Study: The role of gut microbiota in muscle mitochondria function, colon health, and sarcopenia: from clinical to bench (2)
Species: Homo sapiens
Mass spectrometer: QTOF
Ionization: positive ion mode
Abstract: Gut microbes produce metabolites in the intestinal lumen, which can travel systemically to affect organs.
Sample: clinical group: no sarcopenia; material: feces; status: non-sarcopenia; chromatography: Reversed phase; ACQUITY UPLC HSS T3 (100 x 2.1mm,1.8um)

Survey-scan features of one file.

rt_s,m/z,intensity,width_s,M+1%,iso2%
168,99.0,3.4e4,2,-,-
168,217.2,3.9e3,3,-,-
168,335.2,3.3e3,3,-,-
169,310.1,1.1e4,3,14,4
170,196.1,4.8e4,3,7,1
170,99.0,3.1e4,2,-,-
170,256.2,1.0e4,3,-,-
170,214.1,6.9e3,3,11,-
170,182.1,3.8e3,3,13,-
171,245.2,2.9e3,4,17,23
171,283.1,3.1e3,4,16,-
172,256.1,2.6e4,3,12,2
172,159.0,1.9e3,6,-,-
172,244.1,4.1e3,2,-,-
172,212.1,4.0e3,2,-,-
172,221.2,2.9e3,3,14,-
173,327.2,4.2e3,1,13,-
173,344.2,2.3e4,2,11,-
173,349.2,1.8e4,2,9,-
173,365.2,2.4e3,2,16,26
174,156.1,2.3e3,18,-,-
174,99.0,3.3e4,2,-,-
176,234.1,1.3e4,3,8,-
176,217.1,5.5e3,3,13,7
176,144.1,5.2e3,3,13,-
176,210.2,2.8e3,3,-,-
177,270.1,5.4e3,3,15,-
178,266.2,2.8e3,3,-,-
180,148.1,1.2e4,3,9,-
180,245.2,2.9e3,3,12,-
181,185.1,4.3e3,2,13,-
182,110.1,1.2e4,3,7,-
182,185.1,2.4e3,3,-,-
182,82.1,2.1e3,3,-,-
182,113.1,1.8e3,4,-,-
183,99.0,3.0e4,3,-,-
184,229.1,5.2e3,3,12,-
184,248.1,1.8e3,3,-,-
184,371.2,1.9e3,2,-,-
184,199.0,1.9e3,3,-,-
185,388.3,2.1e4,2,11,2
185,393.2,1.1e4,2,13,-
185,231.1,8.8e3,3,14,-
185,275.1,4.8e3,1,21,-
185,158.1,3.4e3,3,12,-
185,409.2,1.9e3,3,-,-
187,130.1,2.1e3,4,-,-
189,245.2,7.2e3,1,22,-
190,231.1,2.4e3,3,22,-
191,245.2,1.6e4,3,10,-
191,267.2,8.0e3,4,14,-
191,227.2,4.7e3,4,12,-
191,266.2,2.0e3,4,-,-
192,99.0,2.9e4,2,-,-
193,262.1,5.0e3,3,11,-
193,169.1,4.2e3,4,-,-
193,340.3,2.1e3,3,25,-
194,158.1,1.0e4,3,8,-
195,432.3,1.8e4,2,15,-
195,437.2,7.1e3,3,18,-
196,258.2,6.9e3,3,-,-
197,99.0,2.8e4,3,-,-
199,257.2,3.5e3,4,-,-
199,235.2,8.7e5,4,13,1
199,86.1,3.9e4,4,3,-
200,99.0,2.6e4,5,-,-
202,170.1,1.1e4,3,8,-
202,188.1,1.1e4,3,9,-
202,156.1,5.9e3,3,9,-
202,210.1,4.2e3,3,-,-
202,138.1,2.8e3,3,-,-
202,375.2,1.9e3,2,-,-
203,192.1,2.2e3,3,-,-
203,476.3,1.8e4,2,15,3
203,481.3,5.8e3,3,16,-
204,922.0,1.3e5,8,-,-
206,183.1,5.1e3,3,-,-
206,314.2,3.7e4,3,12,1
207,99.0,2.5e4,3,-,-
208,560.3,2.3e3,3,20,-
209,99.0,2.5e4,2,-,-
211,99.0,2.3e4,2,-,-
211,520.3,1.6e4,2,16,-
211,525.3,4.9e3,2,21,-
211,245.2,2.4e3,3,-,-
212,267.1,1.3e4,3,10,-
212,146.1,8.6e3,3,10,-
212,227.1,3.3e3,3,12,-
212,209.1,3.2e3,2,-,-
212,121.1,3.0e3,3,-,-
212,192.1,2.8e3,3,-,-
212,214.0,2.6e3,3,-,-
212,191.1,2.1e3,2,-,-
213,239.1,2.2e3,4,-,-
214,99.0,2.1e4,2,-,-
214,323.2,4.4e3,3,17,-
214,345.1,2.3e3,3,19,-
215,922.0,1.2e5,9,-,-
215,199.0,2.7e3,3,-,-
215,604.4,2.5e3,3,30,-
218,564.4,1.3e4,2,18,-
218,569.3,4.2e3,2,21,-
219,600.4,2.3e3,3,26,-
219,622.4,2.9e3,3,23,-
220,325.2,2.9e3,3,-,-
220,347.2,2.7e3,3,20,-
221,170.1,2.8e4,5,7,-
221,99.0,2.2e4,2,-,-
221,188.1,1.9e4,5,7,-
221,156.1,1.1e4,5,9,-
221,138.1,6.9e3,5,9,13
221,375.2,5.1e3,2,17,-
221,210.1,3.4e3,4,-,-
221,110.1,2.7e3,4,-,-
221,648.4,2.6e3,2,27,-
222,99.0,2.0e4,2,-,-
222,265.1,3.0e3,3,15,-
223,186.1,4.8e3,3,11,-
224,608.4,9.6e3,2,20,-
224,174.1,6.1e3,3,10,-
224,613.3,3.1e3,2,19,-
225,99.0,1.9e4,2,-,-
227,251.2,2.8e3,4,14,-
227,922.0,1.2e5,12,-,-
230,99.0,2.1e4,8,2,-
230,652.4,6.4e3,2,23,-
230,657.4,1.8e3,2,25,-
232,291.1,3.3e3,2,14,-
232,241.1,2.5e3,3,25,-
233,146.1,2.0e4,3,9,-
233,269.1,3.8e3,3,13,-
233,235.1,9.8e3,2,12,-
234,257.1,8.0e3,3,11,12
234,99.0,1.8e4,2,4,-
234,235.1,8.6e3,3,14,-
235,696.4,3.6e3,2,25,-
236,99.0,1.9e4,3,4,-
236,339.2,8.3e3,2,12,5
236,325.2,1.4e4,1,-,-
236,369.2,2.4e3,2,22,-
237,240.1,2.2e3,4,-,-
239,99.0,1.6e4,4,-,-
239,922.0,1.1e5,17,-,-
239,325.2,1.9e4,4,13,-
239,347.2,1.0e4,4,13,-
239,671.3,4.7e3,2,28,-
239,740.5,2.0e3,3,29,-
240,182.1,4.2e3,6,-,-
240,164.1,2.7e3,3,-,-
240,701.3,1.9e3,3,32,-
240,307.2,2.0e3,3,-,-
241,355.2,6.2e3,4,16,-
241,158.1,2.8e3,3,-,-
241,377.2,2.4e3,5,17,-
244,146.1,7.1e3,3,9,-
244,130.1,2.2e3,4,-,-
245,367.2,3.5e3,3,18,-
245,145.1,2.1e3,3,-,-
246,359.2,6.2e3,5,18,16
246,337.2,4.7e3,5,-,-
246,369.2,2.2e3,3,19,-
247,243.1,2.6e3,3,-,-
249,741.4,3.2e3,2,34,-
249,383.2,1.7e4,6,15,-
249,787.4,8.8e3,2,30,7
249,258.1,7.9e3,6,12,-
249,405.2,7.6e3,6,18,-
249,765.4,3.1e3,2,32,-
249,240.1,2.2e3,6,15,-
251,611.3,1.5e4,3,25,5
252,99.0,1.6e4,11,-,-
255,140.1,9.7e3,5,9,-
255,667.3,3.1e3,6,36,9
255,353.2,2.1e3,3,16,-
256,186.1,3.8e3,8,11,-
257,218.2,2.6e4,3,10,-
258,383.2,3.8e4,3,14,3
258,405.2,4.3e3,4,-,-
258,637.3,1.3e5,3,26,3
258,99.0,1.2e4,3,-,-
259,163.1,8.9e3,2,-,-
260,185.1,4.8e4,6,-,-
260,107.1,3.9e3,7,-,-
261,89.1,3.4e3,6,-,-
261,163.1,9.3e3,5,-,-
261,261.1,2.5e3,6,-,-
262,353.2,5.1e4,4,11,-
262,375.2,6.5e3,2,17,-
262,727.4,3.6e3,3,35,-
263,713.4,5.0e3,3,34,-
263,262.2,4.0e3,2,16,-
263,337.2,2.1e3,3,16,-
264,800.5,5.0e3,2,39,-
264,448.3,2.6e4,3,19,3
265,383.2,1.0e4,2,17,-
265,405.2,6.2e3,2,19,-
265,258.1,5.5e3,2,-,-
265,787.4,3.5e3,2,35,-
265,281.0,3.4e3,4,15,-
265,470.3,1.6e4,3,20,3
265,743.4,5.1e3,3,34,9
265,148.1,3.8e3,3,12,-
266,361.2,2.3e4,2,14,-
266,721.4,2.4e3,1,32,-
266,339.2,1.4e4,3,12,-
266,136.1,3.5e3,3,-,-
266,377.1,3.2e3,3,14,-
266,210.1,2.2e3,7,-,-
267,699.4,7.1e4,2,25,3
267,182.1,2.1e4,3,8,-
267,164.1,1.1e4,3,9,-
267,677.4,8.9e3,2,29,-
267,645.3,4.7e3,2,30,-
267,715.3,2.3e3,2,33,-
268,492.4,2.4e3,4,34,-
268,335.2,2.4e3,6,20,-
268,237.2,3.8e4,1,12,2
268,178.1,1.0e4,1,12,-
268,355.2,4.6e3,5,20,18
269,473.3,4.1e3,2,24,-
269,163.1,2.3e3,6,-,-
269,448.3,2.7e4,3,18,-
269,259.1,7.2e3,3,14,-
269,177.1,6.8e3,3,-,-
270,611.3,9.0e3,4,28,7
270,225.1,4.0e3,3,13,-
270,265.1,2.4e3,3,-,-
271,699.4,3.9e4,2,25,-
271,361.2,1.5e4,2,11,-
271,339.2,4.5e3,3,-,-
272,182.1,1.6e4,3,9,-
272,164.1,8.1e3,3,7,-
272,677.4,4.6e3,2,33,-
272,645.3,3.1e3,2,34,-
272,136.1,2.3e3,3,-,-
272,377.1,2.0e3,3,-,-
273,367.2,2.2e3,3,23,-
275,723.4,1.7e4,2,29,7
275,701.4,1.3e4,2,32,6
275,351.2,3.3e4,5,12,2
275,373.2,1.9e4,5,12,-
275,430.3,1.0e4,1,31,4
275,389.1,2.5e3,5,-,-
276,319.2,1.4e4,4,17,-
276,798.5,9.5e3,3,38,9
276,448.3,2.4e4,3,18,5
276,430.3,1.7e4,2,18,3
276,691.3,2.1e3,3,38,-
277,229.1,5.6e3,3,11,-
277,207.2,4.5e3,4,13,-
277,216.0,1.9e3,3,-,-
277,181.0,2.2e3,3,-,-
277,420.2,2.1e3,3,27,-
279,388.2,2.2e3,4,21,-
279,741.4,6.3e3,2,30,12
279,719.4,5.2e3,2,29,-
279,194.1,2.1e3,3,-,-
280,369.2,2.6e4,3,13,2
280,99.0,1.0e4,2,-,-
280,391.2,9.2e3,3,14,-
280,759.4,7.2e3,2,32,-
280,212.1,3.6e3,3,-,-
280,737.4,2.2e3,2,37,-
280,816.5,2.0e3,2,38,-
280,200.1,1.9e3,3,-,-
280,922.0,1.0e5,21,-,-
281,136.1,2.0e3,3,-,-
282,593.3,1.6e4,8,26,-
283,595.4,9.1e5,4,36,5
283,617.3,1.2e4,5,29,5
283,633.3,2.5e3,5,34,-
286,625.4,3.7e4,4,27,4
287,321.2,1.9e4,1,23,3
288,937.5,1.9e3,3,46,-
288,641.4,2.2e4,2,27,4
288,663.3,1.2e4,2,26,5
288,343.2,8.7e3,3,19,-
288,679.3,2.0e3,2,35,-
288,359.1,1.9e3,3,-,-
289,703.4,2.8e3,2,33,-
291,430.3,2.0e3,4,26,-
291,448.3,2.7e3,4,-,-
292,99.0,1.2e4,13,-,-
293,389.2,7.3e3,1,17,-
293,755.4,3.3e3,2,36,-
295,351.2,2.6e4,3,13,2
295,373.2,6.2e3,3,20,-
295,701.4,6.1e3,2,31,8
295,723.4,5.6e3,2,29,11
295,319.2,2.9e3,3,15,-
298,625.4,5.5e4,5,26,4
298,335.2,2.8e4,3,13,2
298,210.1,2.1e4,3,9,-
298,389.2,8.8e3,3,17,4
298,357.2,5.6e3,3,17,-
298,755.4,3.5e3,3,38,-
298,591.3,4.5e3,5,27,-
298,176.1,2.3e3,3,-,-
300,448.3,9.1e3,4,21,-
301,922.0,9.6e4,9,-,-
306,655.4,6.1e3,9,33,7
306,414.3,4.3e3,3,23,10
306,432.3,3.7e3,5,23,-
307,593.3,4.7e3,4,-,-
307,426.3,3.0e3,3,29,-
307,353.2,4.1e3,3,14,-
307,547.3,2.8e3,3,33,-
309,307.1,3.6e4,3,6,3
309,243.1,5.2e3,3,9,-
311,609.4,3.4e3,4,31,-
311,446.3,2.8e3,5,28,-
315,414.3,2.8e4,3,18,3
318,396.3,4.0e3,3,25,-
319,321.2,9.6e3,3,14,-
319,335.2,1.5e4,3,14,-
319,210.1,1.0e4,3,11,-
319,389.2,7.0e3,3,18,-
319,357.2,2.0e3,2,21,-
320,922.0,9.6e4,72,-,-
320,246.2,1.1e4,3,13,-
322,549.3,4.8e5,4,32,-
322,571.3,5.2e3,4,27,-
325,99.0,1.0e4,12,-,-
325,290.3,3.4e3,3,15,-
326,551.4,6.2e4,4,21,3
326,472.3,3.1e3,3,26,-
329,579.4,8.9e3,4,28,-
331,490.4,3.3e5,4,25,3
335,211.1,8.6e3,3,11,4
335,251.1,5.5e3,3,12,-
336,720.3,2.4e3,3,37,28
338,427.3,2.0e3,4,22,-
338,128.0,2.4e3,3,-,-
339,396.3,1.2e4,3,23,-
340,398.3,5.3e5,10,24,-
341,831.7,1.6e5,3,51,-
341,858.7,3.5e4,3,49,9
343,379.3,3.0e3,6,22,-
347,490.4,6.1e3,10,22,-
348,226.2,2.0e3,3,-,-
349,400.4,1.2e5,3,18,2
357,99.0,9.1e3,73,-,-
357,259.1,3.1e3,3,21,-
361,416.4,5.3e3,3,26,-
361,298.3,9.4e3,3,16,-
364,275.2,4.3e3,3,16,25
364,297.2,3.0e3,3,-,-
364,488.3,3.0e3,4,28,-
368,416.4,4.4e3,3,-,-
369,363.2,1.9e3,2,16,23
372,298.3,8.2e3,3,18,-
372,180.1,1.9e3,3,-,-
374,227.1,1.0e5,5,7,1
374,87.0,5.1e4,5,3,1
374,205.1,1.4e4,5,7,-
374,490.4,1.1e4,4,24,4
378,274.3,1.8e5,3,11,1
378,285.3,5.0e3,4,16,-
381,318.3,7.0e4,3,12,1
385,362.3,7.1e3,4,19,-
391,922.0,8.1e4,35,-,-
395,343.3,6.3e3,3,20,-
396,490.4,3.2e3,4,27,-
396,472.3,2.1e3,3,31,-
397,423.3,3.7e3,3,20,-
397,445.3,2.2e3,3,30,-
398,250.2,6.1e3,7,13,-
398,228.2,1.1e4,6,10,-
411,185.1,2.5e3,76,-,-
412,292.2,3.5e4,3,14,2
417,121.1,1.4e4,667,-,-
419,261.1,1.4e4,3,15,-
428,447.3,2.3e3,3,25,-
428,407.3,2.2e3,3,30,-
431,288.3,2.1e3,5,16,-
433,302.3,3.3e4,4,13,1
433,413.3,3.8e3,3,20,-
433,391.3,2.6e3,3,24,-
436,346.3,8.5e3,3,17,-
436,443.3,4.3e3,3,23,-
441,415.2,7.0e3,3,20,-
441,437.2,2.0e3,3,25,-
441,99.0,7.7e3,37,-,-
444,443.3,4.5e3,3,27,-
444,421.3,3.4e3,3,21,-
444,403.3,2.7e3,3,24,-
447,357.3,7.8e3,3,21,-
453,393.3,3.7e4,1,-,-
453,357.3,1.8e3,3,-,-
454,398.2,5.0e4,3,15,1
454,773.5,1.6e4,2,36,6
454,414.2,3.0e3,3,-,-
455,393.3,1.6e5,2,15,1
455,376.3,5.9e4,3,15,1
459,355.3,4.4e3,4,21,-
459,429.2,3.0e3,3,23,-
459,803.5,1.3e5,3,42,7
459,391.3,7.7e4,3,16,-
459,413.3,2.0e4,4,17,-
459,798.6,1.7e4,3,37,8
